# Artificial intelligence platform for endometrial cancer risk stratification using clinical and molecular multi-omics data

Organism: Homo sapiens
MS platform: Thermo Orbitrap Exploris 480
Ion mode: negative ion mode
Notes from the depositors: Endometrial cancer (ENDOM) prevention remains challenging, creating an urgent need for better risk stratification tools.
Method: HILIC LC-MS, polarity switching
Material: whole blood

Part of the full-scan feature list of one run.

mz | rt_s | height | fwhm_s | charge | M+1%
728.524 | 169 | 9.9e5 | 7 | - | -
866.464 | 169 | 9.6e5 | 9 | 1 | 58
764.497 | 169 | 1.9e6 | 6 | 1 | 50
714.508 | 170 | 2.0e6 | 7 | 1 | 51
87.009 | 171 | 7.1e6 | 17 | - | -
943.014 | 171 | 5.7e5 | 18 | - | -
694.667 | 171 | 4.9e5 | 3 | - | -
125.946 | 172 | 4.2e5 | 7 | - | -
124.991 | 173 | 6.3e6 | 5 | - | -
117.056 | 173 | 5.9e6 | 11 | - | -
284.089 | 173 | 3.3e6 | 11 | - | -
320.066 | 173 | 1.1e6 | 13 | - | -
838.507 | 173 | 5.3e5 | 5 | - | -
195.976 | 174 | 1.8e6 | 32 | - | -
89.970 | 174 | 1.1e6 | 37 | - | -
409.986 | 174 | 5.9e5 | 6 | - | -
106.923 | 174 | 5.5e5 | 5 | - | -
945.012 | 174 | 4.6e5 | 8 | 2 | 105
245.078 | 175 | 2.9e6 | 9 | - | -
329.191 | 175 | 2.7e6 | 7 | 1 | 18
135.022 | 175 | 1.3e6 | 8 | - | -
577.375 | 175 | 8.1e5 | 11 | - | -
462.989 | 175 | 6.1e5 | 17 | - | -
522.352 | 175 | 5.2e5 | 6 | - | -
529.353 | 175 | 4.5e5 | 13 | - | -
481.281 | 175 | 2.7e6 | 7 | 1 | 34
610.477 | 175 | 1.2e6 | 11 | - | -
447.385 | 175 | 5.7e5 | 10 | - | -
215.083 | 175 | 5.4e5 | 9 | - | -
301.983 | 175 | 4.3e5 | 9 | - | -
158.082 | 175 | 4.2e5 | 7 | - | -
685.529 | 176 | 1.8e6 | 10 | 1 | 40
549.380 | 176 | 1.3e6 | 10 | 1 | 40
221.155 | 176 | 1.2e6 | 13 | - | -
419.353 | 176 | 1.2e6 | 11 | - | -
735.522 | 176 | 1.1e6 | 12 | 1 | 43
367.286 | 176 | 1.0e6 | 10 | - | -
391.145 | 176 | 9.6e5 | 10 | - | -
421.296 | 176 | 7.1e5 | 9 | - | -
469.353 | 176 | 6.8e5 | 9 | - | -
499.656 | 176 | 5.0e5 | 9 | - | -
408.284 | 176 | 5.0e5 | 7 | - | -
468.342 | 176 | 4.8e5 | 9 | - | -
412.315 | 176 | 4.7e5 | 4 | - | -
136.028 | 177 | 7.7e6 | 9 | 1 | 9
461.328 | 177 | 7.3e6 | 11 | 1 | 31
479.338 | 177 | 4.3e6 | 10 | - | -
449.255 | 177 | 2.8e6 | 40 | 1 | 33
135.895 | 177 | 2.4e6 | 14 | - | -
611.489 | 177 | 2.4e6 | 9 | 1 | 28
484.373 | 177 | 2.0e6 | 11 | - | -
449.328 | 177 | 2.0e6 | 12 | - | -
566.451 | 177 | 2.0e6 | 10 | - | -
236.093 | 177 | 1.9e6 | 9 | - | -
453.322 | 177 | 1.7e6 | 9 | - | -
459.312 | 177 | 1.7e6 | 11 | 1 | 31
214.021 | 177 | 1.5e6 | 13 | - | -
111.009 | 177 | 1.3e6 | 15 | - | -
521.349 | 177 | 1.3e6 | 9 | - | -
345.280 | 177 | 9.6e5 | 11 | - | -
541.439 | 177 | 9.1e5 | 9 | - | -
331.130 | 177 | 8.6e5 | 13 | - | -
790.541 | 177 | 8.3e5 | 11 | 1 | 44
295.228 | 177 | 8.1e5 | 12 | - | -
532.372 | 177 | 7.1e5 | 11 | - | -
373.311 | 177 | 7.1e5 | 9 | - | -
406.305 | 177 | 6.7e5 | 8 | - | -
687.543 | 177 | 6.5e5 | 9 | - | -
354.273 | 177 | 6.0e5 | 9 | - | -
477.359 | 177 | 5.7e5 | 11 | - | -
621.437 | 177 | 5.2e5 | 9 | - | -
111.031 | 177 | 4.9e5 | 15 | - | -
403.358 | 177 | 4.8e5 | 11 | - | -
271.228 | 177 | 4.8e5 | 16 | - | -
375.120 | 177 | 4.5e5 | 9 | - | -
118.059 | 177 | 4.3e5 | 34 | - | -
435.134 | 177 | 4.5e6 | 8 | 1 | 25
113.024 | 177 | 1.8e6 | 28 | - | -
132.900 | 177 | 1.2e6 | 11 | - | -
323.223 | 177 | 1.2e6 | 9 | - | -
185.004 | 177 | 8.7e5 | 13 | - | -
245.025 | 177 | 5.8e5 | 8 | - | -
426.330 | 177 | 5.3e5 | 5 | - | -
240.028 | 177 | 5.2e5 | 9 | - | -
250.095 | 177 | 4.4e5 | 11 | - | -
475.327 | 177 | 4.2e5 | 9 | - | -
112.052 | 178 | 7.7e6 | 4 | 1 | 6
215.014 | 178 | 7.2e6 | 14 | 1 | 9
108.902 | 178 | 4.2e6 | 11 | - | -
110.899 | 178 | 3.7e6 | 9 | - | -
351.254 | 178 | 3.5e6 | 10 | 1 | 28
223.134 | 178 | 2.1e6 | 11 | - | -
407.280 | 178 | 1.9e6 | 11 | - | -
94.981 | 178 | 1.8e6 | 10 | - | -
192.990 | 178 | 1.7e6 | 8 | - | -
177.023 | 178 | 1.6e6 | 22 | - | -
243.028 | 178 | 1.6e6 | 8 | - | -
433.297 | 178 | 1.4e6 | 10 | 1 | 44
214.145 | 178 | 1.3e6 | 8 | - | -
379.286 | 178 | 1.3e6 | 10 | 1 | 28
236.105 | 178 | 1.3e6 | 13 | - | -
227.044 | 178 | 1.1e6 | 11 | - | -
397.223 | 178 | 1.0e6 | 7 | - | -
152.884 | 178 | 9.4e5 | 10 | - | -
423.312 | 178 | 9.3e5 | 9 | - | -
503.337 | 178 | 9.1e5 | 9 | - | -
126.987 | 178 | 7.9e5 | 11 | - | -
137.892 | 178 | 7.8e5 | 12 | - | -
404.137 | 178 | 7.1e5 | 16 | - | -
488.347 | 178 | 6.2e5 | 9 | - | -
499.380 | 178 | 5.8e5 | 9 | - | -
451.379 | 178 | 5.5e5 | 11 | - | -
232.029 | 178 | 5.4e5 | 7 | - | -
315.042 | 178 | 5.4e5 | 13 | - | -
200.033 | 178 | 5.1e5 | 11 | - | -
177.041 | 178 | 5.0e5 | 16 | - | -
161.036 | 178 | 4.7e5 | 7 | - | -
267.124 | 179 | 7.4e6 | 11 | 1 | 16
367.158 | 179 | 7.0e6 | 3 | - | -
187.007 | 179 | 6.9e6 | 3 | - | -
339.254 | 179 | 6.6e6 | 9 | 1 | 21
481.354 | 179 | 6.6e6 | 9 | 1 | 29
445.333 | 179 | 6.3e6 | 8 | 1 | 31
483.370 | 179 | 6.2e6 | 11 | - | -
437.328 | 179 | 6.1e6 | 9 | 1 | 28
136.892 | 179 | 5.9e6 | 14 | - | -
172.991 | 179 | 5.6e6 | 3 | - | -
509.385 | 179 | 5.6e6 | 11 | 1 | 40
439.343 | 179 | 5.5e6 | 11 | 1 | 32
365.270 | 179 | 5.4e6 | 9 | 1 | 22
313.239 | 179 | 5.2e6 | 9 | 1 | 23
557.458 | 179 | 5.1e6 | 8 | 1 | 41
533.385 | 179 | 4.9e6 | 10 | 1 | 41
447.349 | 179 | 4.3e6 | 9 | 1 | 24
435.312 | 179 | 4.3e6 | 10 | - | -
507.369 | 179 | 4.2e6 | 10 | 1 | 41
573.453 | 179 | 3.9e6 | 9 | 1 | 46
511.401 | 179 | 3.7e6 | 48 | - | -
575.468 | 179 | 3.3e6 | 8 | 1 | 46
309.171 | 179 | 3.1e6 | 11 | 1 | 22
609.474 | 179 | 3.1e6 | 9 | - | -
369.174 | 179 | 3.0e6 | 3 | - | -
473.364 | 179 | 2.6e6 | 7 | 1 | 27
505.354 | 179 | 2.6e6 | 11 | 1 | 31
449.364 | 179 | 2.4e6 | 9 | 1 | 39
236.079 | 179 | 2.4e6 | 9 | - | -
341.270 | 179 | 2.3e6 | 9 | 1 | 27
363.254 | 179 | 2.2e6 | 11 | 1 | 32
166.018 | 179 | 2.2e6 | 10 | - | -
501.395 | 179 | 2.2e6 | 8 | 1 | 29
212.002 | 179 | 2.1e6 | 4 | - | -
353.270 | 179 | 2.1e6 | 11 | - | -
405.301 | 179 | 2.0e6 | 9 | - | -
559.473 | 179 | 1.9e6 | 9 | 1 | 47
309.207 | 179 | 1.9e6 | 11 | 1 | 23
485.386 | 179 | 1.9e6 | 9 | - | -
325.238 | 179 | 1.8e6 | 9 | 1 | 21
443.317 | 179 | 1.8e6 | 8 | - | -
293.176 | 179 | 1.8e6 | 11 | 1 | 19
477.323 | 179 | 1.8e6 | 9 | 1 | 28
441.360 | 179 | 1.6e6 | 9 | 1 | 39
119.035 | 179 | 1.6e6 | 43 | - | -
503.411 | 179 | 1.5e6 | 9 | 1 | 41
512.269 | 179 | 1.4e6 | 9 | - | -
475.380 | 179 | 1.4e6 | 9 | 1 | 30
224.062 | 179 | 1.3e6 | 7 | - | -
467.338 | 179 | 1.3e6 | 11 | - | -
425.364 | 179 | 1.3e6 | 8 | - | -
613.505 | 179 | 1.2e6 | 10 | 1 | 28
510.253 | 179 | 1.2e6 | 9 | - | -
250.949 | 179 | 1.2e6 | 8 | - | -
252.946 | 179 | 1.2e6 | 5 | - | -
451.307 | 179 | 1.2e6 | 8 | - | -
480.342 | 179 | 1.2e6 | 11 | - | -
199.805 | 179 | 1.2e6 | 6 | - | -
465.323 | 179 | 1.2e6 | 9 | - | -
529.426 | 179 | 1.1e6 | 8 | - | -
393.302 | 179 | 1.1e6 | 10 | - | -
423.348 | 179 | 1.1e6 | 8 | - | -
411.312 | 179 | 1.1e6 | 10 | - | -
347.296 | 179 | 1.1e6 | 7 | - | -
230.062 | 179 | 1.0e6 | 16 | - | -
387.254 | 179 | 1.0e6 | 9 | - | -
569.476 | 179 | 1.0e6 | 7 | - | -
79.957 | 179 | 9.4e5 | 9 | - | -
288.922 | 179 | 9.0e5 | 7 | - | -
401.343 | 179 | 9.0e5 | 9 | - | -
564.435 | 179 | 8.8e5 | 10 | - | -
421.369 | 179 | 8.7e5 | 10 | - | -
471.348 | 179 | 8.3e5 | 9 | - | -
150.025 | 179 | 8.2e5 | 8 | - | -
78.919 | 179 | 8.2e5 | 9 | - | -
431.317 | 179 | 8.2e5 | 10 | - | -
551.468 | 179 | 8.1e5 | 9 | - | -
301.120 | 179 | 8.0e5 | 8 | - | -
559.399 | 179 | 8.0e5 | 11 | 1 | 49
435.348 | 179 | 7.8e5 | 9 | - | -
80.917 | 179 | 7.8e5 | 7 | - | -
375.254 | 179 | 7.7e5 | 13 | - | -
335.223 | 179 | 7.7e5 | 11 | - | -
447.312 | 179 | 7.4e5 | 10 | - | -
550.456 | 179 | 7.2e5 | 7 | - | -
578.487 | 179 | 7.1e5 | 10 | - | -
265.148 | 179 | 7.1e5 | 11 | - | -
477.395 | 179 | 6.9e5 | 8 | - | -
126.905 | 179 | 6.5e5 | 9 | - | -
422.336 | 179 | 6.4e5 | 8 | - | -
571.437 | 179 | 6.2e5 | 10 | - | -
375.327 | 179 | 6.2e5 | 27 | - | -
808.526 | 179 | 6.2e5 | 7 | - | -
581.443 | 179 | 6.2e5 | 11 | - | -
579.427 | 179 | 5.8e5 | 11 | - | -
495.333 | 179 | 5.7e5 | 12 | - | -
324.182 | 179 | 5.4e5 | 10 | - | -
525.380 | 179 | 5.2e5 | 11 | - | -
523.364 | 179 | 5.2e5 | 9 | - | -
194.987 | 179 | 5.1e5 | 7 | - | -
623.453 | 179 | 5.1e5 | 13 | - | -
153.998 | 179 | 5.0e5 | 9 | - | -
290.104 | 179 | 4.8e5 | 5 | - | -
495.369 | 179 | 4.5e5 | 11 | - | -
381.265 | 179 | 4.2e5 | 13 | - | -
300.040 | 179 | 3.1e6 | 10 | - | -
257.078 | 179 | 2.7e6 | 8 | - | -
377.270 | 179 | 2.6e6 | 9 | 1 | 24
551.396 | 179 | 2.5e6 | 9 | 1 | 39
337.239 | 179 | 2.2e6 | 10 | 1 | 24
553.411 | 179 | 2.2e6 | 10 | 1 | 36
405.265 | 179 | 2.1e6 | 8 | 1 | 31
349.239 | 179 | 2.1e6 | 11 | 1 | 26
457.354 | 179 | 1.8e6 | 14 | - | -
425.328 | 179 | 1.4e6 | 11 | - | -
409.296 | 179 | 1.4e6 | 9 | 1 | 33
361.238 | 179 | 1.2e6 | 9 | - | -
333.207 | 179 | 1.1e6 | 9 | - | -
432.312 | 179 | 1.0e6 | 5 | 1 | 40
417.338 | 179 | 9.9e5 | 11 | - | -
222.114 | 179 | 9.9e5 | 11 | - | -
469.391 | 179 | 9.5e5 | 11 | - | -
514.420 | 179 | 9.4e5 | 7 | - | -
555.444 | 179 | 9.3e5 | 9 | - | -
403.285 | 179 | 9.0e5 | 8 | - | -
308.187 | 179 | 8.8e5 | 12 | - | -
286.925 | 179 | 8.1e5 | 9 | - | -
293.212 | 179 | 8.0e5 | 10 | - | -
293.055 | 179 | 6.8e5 | 8 | - | -
158.061 | 179 | 6.2e5 | 11 | - | -
531.442 | 179 | 5.9e5 | 10 | - | -
454.326 | 179 | 5.6e5 | 7 | - | -
266.923 | 179 | 5.5e5 | 7 | - | -
547.364 | 179 | 5.3e5 | 8 | - | -
112.896 | 179 | 5.1e5 | 14 | - | -
268.920 | 179 | 4.9e5 | 4 | - | -
493.354 | 179 | 4.5e5 | 8 | - | -
695.999 | 179 | 4.5e5 | 11 | - | -
347.223 | 179 | 4.3e5 | 7 | - | -
229.145 | 179 | 4.3e5 | 10 | - | -
148.028 | 180 | 2.2e6 | 8 | - | -
150.887 | 180 | 9.4e5 | 8 | - | -
838.006 | 180 | 8.4e5 | 17 | 1 | 60
265.217 | 180 | 6.7e5 | 6 | - | -
836.510 | 180 | 4.7e5 | 9 | - | -
280.622 | 181 | 3.0e6 | 7 | 2 | 30
96.922 | 181 | 2.8e6 | 14 | - | -
319.264 | 181 | 2.8e6 | 11 | 1 | 24
115.015 | 181 | 2.4e6 | 7 | - | -
158.021 | 181 | 1.6e6 | 7 | - | -
400.331 | 181 | 7.1e5 | 13 | - | -
758.535 | 181 | 5.7e5 | 7 | - | -
562.251 | 181 | 4.7e5 | 4 | - | -
513.272 | 181 | 4.3e5 | 10 | - | -
391.322 | 181 | 4.3e5 | 9 | - | -
102.020 | 181 | 4.5e6 | 11 | - | -
513.417 | 181 | 2.3e6 | 9 | - | -
315.254 | 181 | 1.1e6 | 15 | - | -
696.665 | 181 | 5.0e5 | 7 | - | -
70.946 | 182 | 2.9e6 | 31 | - | -
140.976 | 182 | 2.4e6 | 38 | - | -
142.973 | 182 | 2.2e6 | 40 | - | -
201.027 | 182 | 1.2e6 | 7 | - | -
135.026 | 182 | 1.2e6 | 3 | - | -
197.973 | 182 | 8.3e5 | 29 | - | -
540.264 | 182 | 7.6e5 | 5 | - | -
498.991 | 182 | 4.8e5 | 9 | - | -
694.668 | 182 | 4.8e5 | 7 | - | -
117.056 | 183 | 7.2e6 | 20 | - | -
87.973 | 183 | 1.6e6 | 41 | - | -
144.970 | 183 | 7.2e5 | 41 | - | -
944.013 | 183 | 6.6e5 | 16 | - | -
499.656 | 183 | 5.2e5 | 5 | - | -
123.949 | 183 | 4.5e5 | 30 | - | -
72.943 | 183 | 1.8e6 | 36 | - | -
193.979 | 183 | 1.1e6 | 38 | - | -
329.483 | 184 | 5.2e5 | 37 | - | -
695.333 | 185 | 5.3e5 | 11 | - | -
946.009 | 186 | 5.5e5 | 17 | - | -
463.308 | 187 | 1.6e6 | 15 | - | -
401.306 | 187 | 6.6e5 | 15 | - | -
458.357 | 187 | 5.2e5 | 13 | - | -
399.327 | 191 | 2.2e6 | 21 | - | -
509.289 | 191 | 1.3e6 | 5 | 1 | 29
507.273 | 192 | 7.5e5 | 5 | - | -
383.293 | 192 | 6.3e5 | 5 | - | -
411.203 | 192 | 5.4e5 | 6 | - | -
427.358 | 193 | 4.2e5 | 7 | - | -
114.031 | 193 | 2.6e6 | 9 | - | -
97.004 | 193 | 2.3e6 | 7 | - | -
200.129 | 195 | 4.6e5 | 7 | - | -
346.284 | 195 | 4.3e5 | 7 | - | -
457.354 | 196 | 1.6e6 | 6 | - | -
465.286 | 196 | 8.7e5 | 5 | 1 | 20
430.296 | 196 | 8.2e5 | 6 | - | -
295.228 | 197 | 1.0e6 | 11 | 1 | 18
345.280 | 198 | 1.3e6 | 8 | - | -
556.297 | 198 | 6.3e5 | 6 | 1 | 30
329.191 | 199 | 3.2e6 | 6 | 1 | 16
301.120 | 199 | 4.5e5 | 7 | - | -
92.928 | 199 | 6.3e6 | 14 | - | -
432.312 | 199 | 1.3e6 | 5 | 1 | 23
130.087 | 199 | 4.3e5 | 6 | - | -
164.058 | 200 | 8.4e5 | 7 | - | -
685.529 | 201 | 1.4e6 | 4 | - | -
735.521 | 201 | 9.5e5 | 4 | - | -
75.009 | 201 | 3.7e6 | 15 | - | -
411.312 | 201 | 6.4e5 | 9 | - | -
221.853 | 201 | 4.9e5 | 9 | - | -
481.281 | 202 | 3.7e6 | 5 | 1 | 29
236.093 | 202 | 2.7e6 | 6 | - | -
483.297 | 202 | 1.1e6 | 3 | 1 | 22
219.855 | 202 | 5.9e5 | 5 | - | -
613.505 | 202 | 4.5e5 | 6 | 1 | 58
837.008 | 203 | 4.7e5 | 16 | - | -
391.144 | 203 | 2.5e6 | 6 | 1 | 23
397.223 | 203 | 1.7e6 | 7 | - | -
485.385 | 203 | 1.5e6 | 7 | - | -
112.986 | 204 | 2.8e6 | 32 | - | -
117.019 | 204 | 2.7e6 | 21 | - | -
98.025 | 204 | 2.7e6 | 5 | - | -
116.035 | 204 | 2.3e6 | 18 | - | -
288.778 | 204 | 9.1e5 | 32 | - | -
836.009 | 204 | 4.2e5 | 15 | - | -
75.009 | 205 | 4.0e6 | 21 | - | -
177.078 | 205 | 7.2e5 | 5 | - | -
221.068 | 205 | 5.0e5 | 7 | - | -
532.340 | 205 | 4.7e5 | 6 | - | -
837.341 | 205 | 4.4e5 | 7 | - | -
144.067 | 205 | 1.1e6 | 17 | - | -
112.999 | 205 | 5.3e5 | 18 | - | -
164.836 | 206 | 3.5e6 | 6 | - | -
487.327 | 206 | 2.1e6 | 4 | - | -
148.077 | 206 | 1.7e6 | 3 | - | -
105.019 | 206 | 1.0e6 | 17 | - | -
219.078 | 206 | 9.2e5 | 3 | - | -
147.045 | 206 | 5.7e5 | 5 | - | -
397.169 | 206 | 5.3e5 | 3 | - | -
582.313 | 206 | 4.9e5 | 6 | - | -
185.057 | 206 | 4.2e5 | 11 | - | -
202.109 | 207 | 3.4e6 | 3 | - | -
206.082 | 207 | 2.4e6 | 3 | 1 | 15
293.213 | 207 | 9.7e5 | 5 | - | -
375.120 | 207 | 9.2e5 | 7 | - | -
385.260 | 207 | 7.8e5 | 3 | - | -
713.561 | 207 | 5.7e5 | 5 | - | -
204.067 | 207 | 2.4e6 | 4 | - | -
427.180 | 207 | 1.9e6 | 3 | - | -
469.227 | 207 | 1.3e6 | 3 | - | -
254.623 | 208 | 6.7e6 | 4 | 2 | 44
475.327 | 208 | 1.5e6 | 6 | - | -
116.072 | 208 | 1.1e6 | 4 | - | -
179.144 | 208 | 1.1e6 | 3 | - | -
219.124 | 208 | 7.8e5 | 4 | - | -
297.171 | 208 | 6.4e5 | 4 | - | -
197.808 | 209 | 5.4e6 | 7 | - | -
195.811 | 209 | 4.4e6 | 5 | - | -
199.805 | 209 | 2.5e6 | 5 | - | -
140.035 | 209 | 2.1e6 | 3 | - | -
299.223 | 209 | 1.5e6 | 5 | - | -
153.001 | 209 | 1.4e6 | 5 | - | -
335.223 | 209 | 1.2e6 | 6 | - | -
337.039 | 209 | 1.0e6 | 2 | - | -
493.245 | 209 | 8.8e5 | 5 | - | -
375.254 | 209 | 8.2e5 | 5 | - | -
142.051 | 209 | 7.8e5 | 17 | - | -
187.098 | 209 | 7.5e5 | 25 | - | -
546.315 | 209 | 6.6e5 | 9 | - | -
325.239 | 209 | 6.3e5 | 9 | - | -
245.093 | 209 | 7.4e6 | 4 | 1 | 12
188.035 | 209 | 6.7e6 | 3 | - | -
261.007 | 209 | 5.1e6 | 2 | - | -
163.040 | 209 | 4.7e6 | 3 | - | -
129.019 | 209 | 3.9e6 | 7 | - | -
134.061 | 209 | 3.9e6 | 3 | - | -
144.045 | 209 | 3.4e6 | 3 | - | -
288.620 | 209 | 3.3e6 | 4 | - | -
187.088 | 209 | 3.1e6 | 4 | - | -
295.112 | 209 | 2.9e6 | 3 | - | -
245.013 | 209 | 2.7e6 | 3 | - | -
197.046 | 209 | 2.3e6 | 3 | - | -
153.067 | 209 | 2.3e6 | 5 | - | -
471.243 | 209 | 2.3e6 | 3 | - | -
